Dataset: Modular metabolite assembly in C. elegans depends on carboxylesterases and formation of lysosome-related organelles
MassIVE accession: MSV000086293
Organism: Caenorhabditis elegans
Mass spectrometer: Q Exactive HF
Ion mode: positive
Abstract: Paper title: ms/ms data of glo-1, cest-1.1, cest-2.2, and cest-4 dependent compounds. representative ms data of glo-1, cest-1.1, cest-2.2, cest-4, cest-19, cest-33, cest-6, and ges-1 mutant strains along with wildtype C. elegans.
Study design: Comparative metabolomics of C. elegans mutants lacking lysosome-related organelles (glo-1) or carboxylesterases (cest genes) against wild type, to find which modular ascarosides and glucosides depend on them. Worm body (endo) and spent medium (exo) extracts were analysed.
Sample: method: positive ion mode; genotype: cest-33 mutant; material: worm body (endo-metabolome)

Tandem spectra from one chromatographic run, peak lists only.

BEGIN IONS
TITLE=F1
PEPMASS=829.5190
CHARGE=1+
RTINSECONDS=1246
86.0952 527
124.9981 185
146.9818 356
184.0734 999
409.1986 432
477.2612 170
493.2561 144
646.4884 582
811.5112 142
829.5213 453
END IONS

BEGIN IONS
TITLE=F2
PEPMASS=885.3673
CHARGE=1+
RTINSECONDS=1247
83.0485 103
91.0516 800
119.0830 999
571.1642 67
649.2111 187
689.2422 250
729.2737 64
767.2892 172
807.3205 175
885.3679 77
END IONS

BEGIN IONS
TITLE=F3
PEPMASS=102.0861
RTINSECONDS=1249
56.0498 10
58.0655 272
59.0733 201
60.0811 32
72.0445 13
72.0809 17
74.0601 30
74.0965 83
87.0660 179
102.0861 999
END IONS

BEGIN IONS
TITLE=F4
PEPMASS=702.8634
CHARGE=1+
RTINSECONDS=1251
90.9740 755
158.9642 264
226.9515 999
294.9391 38
362.9264 103
END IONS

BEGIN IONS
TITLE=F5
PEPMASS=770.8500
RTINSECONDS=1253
90.9740 805
158.9641 321
226.9515 999
294.9391 64
362.9263 192
430.9139 31
END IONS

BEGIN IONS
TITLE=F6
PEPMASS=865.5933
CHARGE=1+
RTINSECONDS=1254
231.0629 70
243.0628 114
425.1934 572
507.2718 76
561.3184 137
657.5216 93
791.5902 100
833.5671 112
847.5837 322
865.5931 999
END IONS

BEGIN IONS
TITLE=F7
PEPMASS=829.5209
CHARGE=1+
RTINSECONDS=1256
86.0951 334
146.9818 371
184.0733 338
341.1360 999
425.1933 599
493.2562 203
646.4881 431
797.4951 339
811.5108 314
829.5202 728
END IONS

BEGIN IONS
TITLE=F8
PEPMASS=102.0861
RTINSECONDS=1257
57.0702 8
58.0655 304
59.0733 231
60.0811 34
72.0445 9
72.0809 24
74.0601 27
74.0965 93
87.0660 165
102.0861 999
END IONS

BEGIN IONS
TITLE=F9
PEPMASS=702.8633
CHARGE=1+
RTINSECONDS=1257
90.9740 653
158.9641 240
226.9514 999
294.9390 40
362.9262 104
422.3111 20
END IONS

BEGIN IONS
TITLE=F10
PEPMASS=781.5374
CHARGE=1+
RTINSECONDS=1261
81.0693 43
184.0734 109
257.0784 44
357.1671 90
451.2455 163
463.2451 44
477.2612 999
559.3394 111
763.5265 263
781.5362 460
END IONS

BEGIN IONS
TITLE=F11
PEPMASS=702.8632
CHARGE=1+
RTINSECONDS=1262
87.0422 23
90.9740 703
158.9641 256
226.9514 999
294.9389 39
362.9263 94
END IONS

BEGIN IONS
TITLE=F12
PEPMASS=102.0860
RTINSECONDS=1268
58.0655 276
59.0733 252
60.0447 9
60.0811 41
72.0445 13
72.0809 23
74.0601 27
74.0965 99
87.0660 172
102.0861 999
END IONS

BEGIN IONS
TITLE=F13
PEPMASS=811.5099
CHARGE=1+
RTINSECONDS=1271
257.0783 65
341.1358 113
409.1985 184
477.2610 118
627.3654 81
695.4271 92
711.4230 88
779.4849 115
793.5007 351
811.5106 999
END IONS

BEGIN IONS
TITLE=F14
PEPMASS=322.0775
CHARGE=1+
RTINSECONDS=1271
73.0469 52
91.0547 70
114.0700 23
265.0197 20
266.9991 176
281.0511 125
283.0304 306
299.0617 999
322.0776 53
END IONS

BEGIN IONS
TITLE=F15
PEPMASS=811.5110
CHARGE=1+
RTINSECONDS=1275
341.1360 85
409.1987 129
477.2614 77
493.2561 143
559.3029 97
603.4385 88
711.4229 138
779.4852 191
793.5008 349
811.5108 999
END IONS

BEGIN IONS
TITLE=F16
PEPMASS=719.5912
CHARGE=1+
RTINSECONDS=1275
90.9740 147
107.9620 49
158.9641 56
226.9514 185
243.9415 70
359.2193 22
361.2348 22
631.4172 21
673.4330 17
719.5901 999
END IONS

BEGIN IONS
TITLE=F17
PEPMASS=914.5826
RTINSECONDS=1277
341.1361 433
342.1395 239
409.1987 999
410.2020 708
477.2613 275
478.2647 314
628.3688 148
646.3795 247
714.4415 140
864.5452 154
END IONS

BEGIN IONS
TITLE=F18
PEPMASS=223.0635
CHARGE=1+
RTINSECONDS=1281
73.0286 118
73.0469 71
89.0577 57
91.0547 81
107.0807 32
164.0706 117
207.0325 118
208.1413 32
209.0116 253
223.0637 999
END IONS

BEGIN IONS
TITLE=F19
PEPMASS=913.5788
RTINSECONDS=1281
73.0469 225
91.0547 499
114.0701 180
229.1200 207
341.1360 999
357.0662 198
409.1986 433
477.2612 327
577.3135 276
913.5729 217
END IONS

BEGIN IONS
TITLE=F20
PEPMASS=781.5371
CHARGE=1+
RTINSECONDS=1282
81.0693 31
184.0734 46
257.0785 31
369.1673 36
383.1830 145
395.1830 39
409.1987 999
491.2768 112
763.5267 230
781.5367 638
END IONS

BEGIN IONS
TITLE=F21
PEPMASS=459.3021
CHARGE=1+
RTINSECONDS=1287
57.0702 293
91.0515 23
95.0457 111
147.1169 38
159.0206 22
235.0518 559
291.1144 321
347.1771 999
388.2036 22
403.2397 99
END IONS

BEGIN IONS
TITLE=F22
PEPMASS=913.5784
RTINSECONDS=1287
73.0469 104
91.0547 240
341.1359 392
409.1985 999
477.2610 450
509.2509 166
545.3234 231
645.3757 129
713.4377 156
913.5721 165
END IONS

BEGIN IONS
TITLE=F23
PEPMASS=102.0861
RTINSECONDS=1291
58.0655 298
59.0733 264
60.0447 12
60.0811 35
72.0445 11
72.0809 28
74.0602 36
74.0965 144
87.0660 165
102.0861 999
END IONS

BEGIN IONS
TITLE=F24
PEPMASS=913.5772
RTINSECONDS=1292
91.0547 227
341.1360 402
409.1984 999
477.2609 387
545.3235 340
577.3132 249
613.3860 247
645.3759 226
781.5006 314
913.5720 325
END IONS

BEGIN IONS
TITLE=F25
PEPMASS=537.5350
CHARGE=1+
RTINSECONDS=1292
281.2951 226
282.2791 999
299.3057 254
END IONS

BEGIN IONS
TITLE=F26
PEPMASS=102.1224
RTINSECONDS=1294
56.0499 14
58.0655 370
59.0733 307
60.0811 65
72.0445 16
72.0809 34
74.0602 63
74.0965 203
87.0660 228
102.1225 999
END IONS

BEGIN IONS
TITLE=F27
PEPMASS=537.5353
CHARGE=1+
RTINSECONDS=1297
281.2951 231
282.2791 999
299.3057 259
END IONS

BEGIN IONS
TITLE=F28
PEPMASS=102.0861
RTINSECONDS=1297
57.0702 10
58.0655 315
59.0733 269
60.0811 42
72.0445 10
72.0809 34
74.0601 32
74.0965 133
87.0660 163
102.0861 999
END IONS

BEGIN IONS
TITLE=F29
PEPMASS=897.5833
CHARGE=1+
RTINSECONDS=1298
341.1359 931
409.1985 433
477.2613 568
493.2560 342
545.3235 215
549.3915 207
561.3184 287
865.5560 437
879.5717 578
897.5801 999
END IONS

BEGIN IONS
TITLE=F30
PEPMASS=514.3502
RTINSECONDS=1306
87.0422 21
110.0173 56
230.0788 999
256.0945 119
270.1102 21
272.0894 23
496.3399 47
514.3510 38
END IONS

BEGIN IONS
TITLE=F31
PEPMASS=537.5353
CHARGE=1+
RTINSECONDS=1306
281.2952 227
282.2792 999
299.3058 254
END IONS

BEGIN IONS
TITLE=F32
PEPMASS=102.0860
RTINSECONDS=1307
57.0702 12
58.0655 335
59.0733 293
60.0811 47
72.0445 12
72.0809 46
74.0601 33
74.0965 193
87.0660 166
102.0861 999
END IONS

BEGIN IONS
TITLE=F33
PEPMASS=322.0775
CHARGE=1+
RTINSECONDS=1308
73.0469 49
91.0547 74
114.0700 22
265.0196 24
266.9990 156
281.0510 121
283.0303 302
299.0617 999
322.0775 52
END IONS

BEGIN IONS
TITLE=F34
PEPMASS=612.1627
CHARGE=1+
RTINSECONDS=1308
73.0469 112
91.0547 204
223.0636 266
225.0428 480
281.0511 115
283.0304 211
285.0096 125
297.0825 88
299.0617 999
355.0698 366
END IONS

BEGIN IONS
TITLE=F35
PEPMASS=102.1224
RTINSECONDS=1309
56.0499 11
58.0655 388
59.0733 305
60.0811 47
72.0445 11
72.0809 33
74.0601 33
74.0965 199
87.0660 189
102.1225 999
END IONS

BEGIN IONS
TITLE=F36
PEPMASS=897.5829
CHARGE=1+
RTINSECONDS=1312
243.0627 272
341.1358 220
409.1985 260
425.1933 999
493.2561 431
561.3184 356
629.3807 265
865.5566 463
879.5706 301
897.5801 540
END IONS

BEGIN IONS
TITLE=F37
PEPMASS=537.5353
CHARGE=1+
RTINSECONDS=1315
281.2951 241
282.2791 999
299.3057 266
END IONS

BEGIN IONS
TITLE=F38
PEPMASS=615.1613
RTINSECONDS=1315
73.0469 578
91.0547 871
223.0636 566
225.0429 906
299.0617 996
300.0611 900
301.0583 999
356.0697 544
357.0663 591
358.0662 597
END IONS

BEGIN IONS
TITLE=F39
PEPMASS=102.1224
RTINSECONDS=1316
57.0703 8
58.0655 342
59.0733 267
60.0811 54
72.0445 13
72.0809 39
74.0601 43
74.0965 185
87.0660 200
102.1225 999
END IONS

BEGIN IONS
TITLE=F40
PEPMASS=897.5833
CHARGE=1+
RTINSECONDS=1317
243.0628 202
341.1360 774
409.1985 547
425.1934 999
493.2559 280
561.3185 327
629.3807 302
865.5568 493
879.5709 514
897.5804 919
END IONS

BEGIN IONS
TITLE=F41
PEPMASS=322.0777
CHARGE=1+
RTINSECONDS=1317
73.0469 45
91.0547 51
265.0198 21
266.9990 142
281.0510 132
283.0303 288
299.0616 999
322.0775 50
END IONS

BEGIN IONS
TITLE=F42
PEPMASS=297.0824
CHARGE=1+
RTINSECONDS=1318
57.0702 80
69.0700 84
73.0469 246
91.0547 462
114.0700 154
161.0185 388
225.0428 220
266.9990 783
281.0511 311
283.0303 999
END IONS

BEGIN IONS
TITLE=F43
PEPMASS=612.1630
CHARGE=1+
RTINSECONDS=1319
73.0469 239
91.0547 227
223.0636 472
225.0428 628
281.0511 121
283.0303 190
285.0095 193
297.0824 101
299.0616 999
355.0698 659
END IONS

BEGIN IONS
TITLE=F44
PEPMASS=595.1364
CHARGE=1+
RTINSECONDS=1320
73.0469 165
91.0547 320
114.0700 120
223.0636 313
225.0429 600
281.0511 122
283.0303 214
285.0096 212
299.0617 999
355.0699 530
END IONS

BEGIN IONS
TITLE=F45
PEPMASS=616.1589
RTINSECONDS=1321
91.0547 391
223.0635 242
225.0429 369
225.0604 289
227.0397 397
250.2528 999
299.0616 319
300.0608 199
301.0581 514
357.0660 367
END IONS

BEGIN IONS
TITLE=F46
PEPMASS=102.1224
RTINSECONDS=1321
56.0499 10
58.0655 354
59.0733 283
60.0811 51
72.0445 12
72.0809 41
74.0601 40
74.0965 188
87.0660 174
102.1225 999
END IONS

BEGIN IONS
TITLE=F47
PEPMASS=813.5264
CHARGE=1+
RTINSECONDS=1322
257.0783 89
383.1827 105
409.1984 999
477.2610 478
545.3234 315
645.3755 115
713.4384 111
781.5009 167
795.5163 131
813.5252 261
END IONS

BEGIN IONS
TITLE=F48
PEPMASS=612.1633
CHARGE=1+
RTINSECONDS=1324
73.0469 172
91.0547 327
114.0700 118
223.0636 465
225.0428 667
281.0511 115
283.0303 194
285.0096 195
299.0617 999
355.0698 607
END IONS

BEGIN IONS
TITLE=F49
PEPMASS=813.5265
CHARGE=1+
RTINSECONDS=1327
341.1360 280
409.1985 999
465.3339 255
477.2608 259
545.3235 274
613.3859 281
645.3758 345
781.5009 257
795.5159 472
813.5259 864
END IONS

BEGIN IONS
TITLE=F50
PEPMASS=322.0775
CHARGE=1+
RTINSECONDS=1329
73.0467 53
91.0547 54
265.0198 28
266.9991 167
281.0511 117
283.0304 289
299.0617 999
322.0776 40
END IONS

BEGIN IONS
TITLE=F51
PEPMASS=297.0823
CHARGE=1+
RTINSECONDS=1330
57.0702 52
73.0469 311
91.0547 387
114.0700 114
161.0185 230
225.0427 217
265.0199 65
266.9991 633
281.0511 330
283.0304 999
END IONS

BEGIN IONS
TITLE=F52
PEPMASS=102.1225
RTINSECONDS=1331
56.0499 9
58.0655 367
59.0733 343
60.0811 58
72.0446 19
72.0809 43
74.0601 35
74.0965 190
87.0660 184
102.1225 999
END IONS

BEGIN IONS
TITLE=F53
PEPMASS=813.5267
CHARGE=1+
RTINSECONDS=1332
257.0785 95
341.1361 999
409.1988 286
423.2142 142
465.3341 107
477.2614 87
713.4389 131
781.5011 266
795.5165 264
813.5262 534
END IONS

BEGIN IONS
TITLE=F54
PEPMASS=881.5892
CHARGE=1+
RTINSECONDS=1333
243.0629 86
425.1935 183
493.2561 113
561.3183 109
629.3818 86
773.5840 183
781.4998 91
849.5631 190
863.5786 397
881.5888 999
END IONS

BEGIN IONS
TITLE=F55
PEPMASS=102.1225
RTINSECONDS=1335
57.0702 11
58.0655 338
59.0733 277
60.0811 57
72.0445 14
72.0809 45
74.0601 40
74.0965 184
87.0660 166
102.1225 999
END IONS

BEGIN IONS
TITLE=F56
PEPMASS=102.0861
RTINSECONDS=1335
57.0703 11
58.0655 295
59.0733 265
60.0811 57
72.0445 13
72.0809 31
74.0602 46
74.0965 199
87.0660 167
102.0861 999
END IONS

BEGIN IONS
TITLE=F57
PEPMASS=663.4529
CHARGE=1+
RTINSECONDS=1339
57.0702 355
250.2529 74
251.0468 96
327.0781 956
383.1406 379
439.2032 197
495.2657 999
527.3011 100
551.3283 735
607.3907 225
END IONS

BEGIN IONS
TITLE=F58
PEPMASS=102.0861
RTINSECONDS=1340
57.0702 11
58.0655 345
59.0733 275
60.0811 59
72.0445 18
72.0809 32
74.0601 37
74.0965 170
87.0660 172
102.0861 999
END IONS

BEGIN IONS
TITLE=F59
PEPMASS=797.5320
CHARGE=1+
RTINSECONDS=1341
257.0784 65
409.1987 369
425.2300 70
477.2613 323
545.3235 181
559.3392 62
697.4443 98
765.5057 133
779.5216 380
797.5315 999
END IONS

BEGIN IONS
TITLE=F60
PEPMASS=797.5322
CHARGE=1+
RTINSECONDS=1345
409.1985 250
477.2612 181
545.3236 119
577.3497 90
613.3858 151
629.3810 196
697.4433 241
765.5059 168
779.5214 509
797.5316 999
END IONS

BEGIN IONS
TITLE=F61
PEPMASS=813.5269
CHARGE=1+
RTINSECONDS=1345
81.0693 126
257.0784 105
341.1360 657
409.1987 224
477.2611 534
613.3859 336
697.4431 99
781.5010 128
795.5161 336
813.5249 999
END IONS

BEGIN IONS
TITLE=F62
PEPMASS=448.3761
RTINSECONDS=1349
73.0470 50
90.9740 582
91.0547 101
107.9621 286
158.9641 288
175.9543 56
226.9514 179
243.9417 102
362.0249 35
448.3761 999
END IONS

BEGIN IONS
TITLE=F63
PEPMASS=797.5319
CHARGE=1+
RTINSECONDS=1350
245.1512 42
257.0784 55
341.1359 108
409.1985 180
449.3388 47
509.2873 67
629.3809 150
765.5063 66
779.5213 317
797.5318 999
END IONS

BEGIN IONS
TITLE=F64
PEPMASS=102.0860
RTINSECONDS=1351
56.0499 7
58.0655 343
59.0733 267
60.0811 61
72.0445 14
72.0809 37
74.0601 39
74.0965 195
87.0660 177
102.0861 999
END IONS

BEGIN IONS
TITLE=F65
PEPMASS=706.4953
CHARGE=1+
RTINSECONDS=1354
57.0702 350
147.1168 41
251.0466 83
327.0780 981
383.1405 700
439.2031 320
495.2655 546
551.3281 999
607.3904 729
663.4529 189
END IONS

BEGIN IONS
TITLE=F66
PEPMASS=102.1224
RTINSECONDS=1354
56.0499 11
58.0655 335
59.0733 289
60.0811 45
72.0445 12
72.0809 42
74.0602 31
74.0965 194
87.0660 172
102.1225 999
END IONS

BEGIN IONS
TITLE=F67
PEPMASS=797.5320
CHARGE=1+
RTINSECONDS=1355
341.1360 284
409.1985 172
423.2142 59
441.2247 43
449.3390 60
561.3187 85
697.4432 64
765.5059 67
779.5214 287
797.5317 999
END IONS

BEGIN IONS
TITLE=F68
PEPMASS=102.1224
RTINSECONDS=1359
56.0499 14
58.0655 337
59.0733 281
60.0811 56
72.0446 9
72.0809 39
74.0602 38
74.0965 194
87.0660 178
102.1225 999
END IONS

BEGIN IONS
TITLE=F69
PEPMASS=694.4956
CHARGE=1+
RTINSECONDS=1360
57.0702 358
147.1168 49
251.0467 97
327.0781 999
383.1407 747
439.2032 377
495.2657 472
551.3283 842
607.3908 696
663.4532 192
END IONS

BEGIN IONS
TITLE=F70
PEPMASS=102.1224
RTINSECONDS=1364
57.0702 11
58.0655 337
59.0733 295
60.0811 59
72.0445 16
72.0809 39
74.0601 35
74.0965 203
87.0660 155
102.1225 999
END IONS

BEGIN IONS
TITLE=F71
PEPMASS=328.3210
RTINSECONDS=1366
57.0703 102
69.0701 35
71.0857 71
73.0285 30
81.0693 32
83.0849 26
85.1000 32
95.0820 42
269.2475 999
328.3210 357
END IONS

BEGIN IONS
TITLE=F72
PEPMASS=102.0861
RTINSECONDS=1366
57.0702 10
58.0655 316
59.0733 286
60.0811 48
72.0445 14
72.0809 31
74.0602 34
74.0965 158
87.0660 162
102.0861 999
END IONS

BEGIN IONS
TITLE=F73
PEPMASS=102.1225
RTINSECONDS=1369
56.0499 13
58.0655 352
59.0733 308
60.0811 51
72.0445 14
72.0809 38
74.0601 37
74.0965 194
87.0660 189
102.1225 999
END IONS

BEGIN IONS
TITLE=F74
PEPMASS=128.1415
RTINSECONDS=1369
55.0546 270
58.0655 142
69.0701 30
70.0653 34
72.0809 84
83.0849 544
86.0588 25
86.0952 72
100.0713 32
128.1415 999
END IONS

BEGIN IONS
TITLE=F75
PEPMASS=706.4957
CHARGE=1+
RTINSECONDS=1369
57.0703 318
147.1169 51
251.0469 82
327.0782 927
383.1407 711
439.2035 314
495.2659 587
551.3285 999
607.3910 755
663.4535 187
END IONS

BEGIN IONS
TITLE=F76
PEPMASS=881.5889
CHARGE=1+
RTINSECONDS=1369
409.1987 102
561.3190 102
739.4902 92
749.5110 372
773.5839 146
781.5013 84
823.5477 84
849.5626 236
863.5778 333
881.5862 999
END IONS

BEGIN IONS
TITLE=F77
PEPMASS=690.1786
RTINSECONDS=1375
73.0469 451
91.0547 999
114.0701 342
225.0429 311
227.0397 277
287.0064 363
301.0583 330
355.0699 270
357.0663 790
359.0624 270
END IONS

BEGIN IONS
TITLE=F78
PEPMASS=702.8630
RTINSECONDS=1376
87.0422 23
90.9740 726
158.9641 255
226.9514 999
294.9389 38
362.9261 108
634.5093 34
END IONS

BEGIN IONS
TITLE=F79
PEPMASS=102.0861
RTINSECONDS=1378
57.0702 15
58.0655 342
59.0733 297
60.0811 61
72.0445 17
72.0809 43
74.0601 42
74.0965 185
87.0660 156
102.0861 999
END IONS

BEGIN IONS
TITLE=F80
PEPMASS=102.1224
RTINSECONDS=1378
56.0498 11
58.0655 390
59.0733 370
60.0811 70
72.0445 16
72.0809 37
74.0601 37
74.0965 199
87.0660 173
102.1225 999
END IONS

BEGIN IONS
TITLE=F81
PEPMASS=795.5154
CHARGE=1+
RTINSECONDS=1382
341.1360 543
409.1986 270
423.2141 99
491.2766 61
533.2869 63
559.3029 258
627.3654 81
763.4902 66
777.5058 326
795.5157 999
END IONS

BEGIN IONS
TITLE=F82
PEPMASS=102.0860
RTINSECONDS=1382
56.0499 10
58.0655 366
59.0733 304
60.0811 61
72.0445 13
72.0809 38
74.0602 27
74.0965 170
87.0660 167
102.0861 999
END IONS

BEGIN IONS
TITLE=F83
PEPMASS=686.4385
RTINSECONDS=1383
73.0469 416
91.0547 454
223.0636 521
225.0429 858
283.0304 267
285.0097 381
299.0617 998
355.0699 999
429.0888 171
686.4387 248
END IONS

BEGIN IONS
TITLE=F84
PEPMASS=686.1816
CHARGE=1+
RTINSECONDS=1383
73.0469 418
91.0547 387
223.0636 509
225.0428 781
283.0304 226
285.0096 333
299.0617 999
355.0699 916
359.0284 133
429.0885 157
END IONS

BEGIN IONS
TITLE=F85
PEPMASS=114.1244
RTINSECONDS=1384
55.0546 140
58.0655 561
69.0701 801
72.0809 159
73.0469 129
79.0543 999
91.0547 198
96.0772 676
97.0605 213
114.1244 952
END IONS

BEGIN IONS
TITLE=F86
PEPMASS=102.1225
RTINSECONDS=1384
57.0703 10
58.0655 381
59.0733 297
60.0811 48
72.0446 13
72.0809 52
74.0602 35
74.0966 203
87.0660 154
102.1225 999
END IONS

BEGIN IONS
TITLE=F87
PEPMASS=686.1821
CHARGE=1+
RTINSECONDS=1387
73.0469 359
91.0547 421
114.0700 115
223.0636 441
225.0429 693
283.0304 208
285.0096 345
299.0618 870
355.0699 999
429.0887 154
END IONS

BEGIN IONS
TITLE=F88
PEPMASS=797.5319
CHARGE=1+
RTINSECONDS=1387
243.0628 173
441.2249 163
477.2613 159
509.2873 111
561.3186 454
629.3810 366
697.4432 182
765.5058 214
779.5210 392
797.5307 999
END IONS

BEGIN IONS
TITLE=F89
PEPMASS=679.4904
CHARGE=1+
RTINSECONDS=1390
57.0702 26
265.1410 180
327.0783 36
341.2087 39
343.2245 38
511.2609 50
567.3236 32
645.4849 27
661.4797 63
679.4903 999
END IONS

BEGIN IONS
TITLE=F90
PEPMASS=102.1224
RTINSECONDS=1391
56.0499 14
58.0655 383
59.0733 365
60.0811 61
72.0445 15
72.0809 45
74.0601 38
74.0965 195
87.0660 172
102.1225 999
END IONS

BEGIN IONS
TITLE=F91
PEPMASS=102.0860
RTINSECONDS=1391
57.0702 13
58.0655 338
59.0733 283
60.0811 58
72.0445 9
72.0809 37
74.0602 34
74.0965 174
87.0660 148
102.0861 999
END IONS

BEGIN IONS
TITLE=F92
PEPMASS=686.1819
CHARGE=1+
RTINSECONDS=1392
73.0469 333
91.0547 446
114.0701 141
223.0637 460
225.0429 720
283.0304 233
285.0097 328
299.0618 941
355.0699 999
429.0889 167
END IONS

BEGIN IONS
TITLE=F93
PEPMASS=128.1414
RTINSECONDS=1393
55.0546 334
57.0702 17
58.0655 156
70.0653 23
72.0809 58
83.0849 534
86.0587 36
86.0952 64
100.0714 21
128.1415 999
END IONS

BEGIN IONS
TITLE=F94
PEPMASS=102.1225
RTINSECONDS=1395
56.0498 11
58.0655 334
59.0733 315
60.0811 65
72.0445 16
72.0809 47
74.0601 41
74.0965 180
87.0660 156
102.1225 999
END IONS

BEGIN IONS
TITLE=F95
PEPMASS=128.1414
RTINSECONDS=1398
55.0546 217
58.0655 124
59.0688 31
69.0700 24
70.0653 20
72.0809 45
83.0849 520
86.0588 25
86.0951 44
128.1415 999
END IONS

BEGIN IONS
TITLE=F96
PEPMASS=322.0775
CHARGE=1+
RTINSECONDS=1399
73.0469 53
91.0547 64
265.0198 23
266.9991 160
281.0512 117
283.0304 295
299.0617 999
322.0777 54
END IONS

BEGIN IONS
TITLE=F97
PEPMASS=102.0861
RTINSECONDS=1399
56.0498 8
58.0655 332
59.0733 290
60.0811 58
72.0445 16
72.0809 38
74.0601 42
74.0965 187
87.0660 164
102.0861 999
END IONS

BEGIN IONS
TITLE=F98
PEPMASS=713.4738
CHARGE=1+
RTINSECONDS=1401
257.0784 144
272.1019 112
357.1672 122
425.2298 341
493.2924 249
545.3235 426
613.3861 528
681.4485 242
695.4641 549
713.4716 999
END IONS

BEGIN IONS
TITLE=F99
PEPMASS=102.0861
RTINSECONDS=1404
56.0499 13
58.0655 333
59.0733 282
60.0811 53
72.0445 14
72.0809 39
74.0602 45
74.0965 177
87.0660 160
102.0861 999
END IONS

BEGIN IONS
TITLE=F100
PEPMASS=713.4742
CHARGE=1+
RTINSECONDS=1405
257.0782 108
272.1018 73
357.1672 106
451.2455 139
477.2611 999
559.3390 88
613.3860 65
681.4488 65
695.4639 426
713.4719 934
END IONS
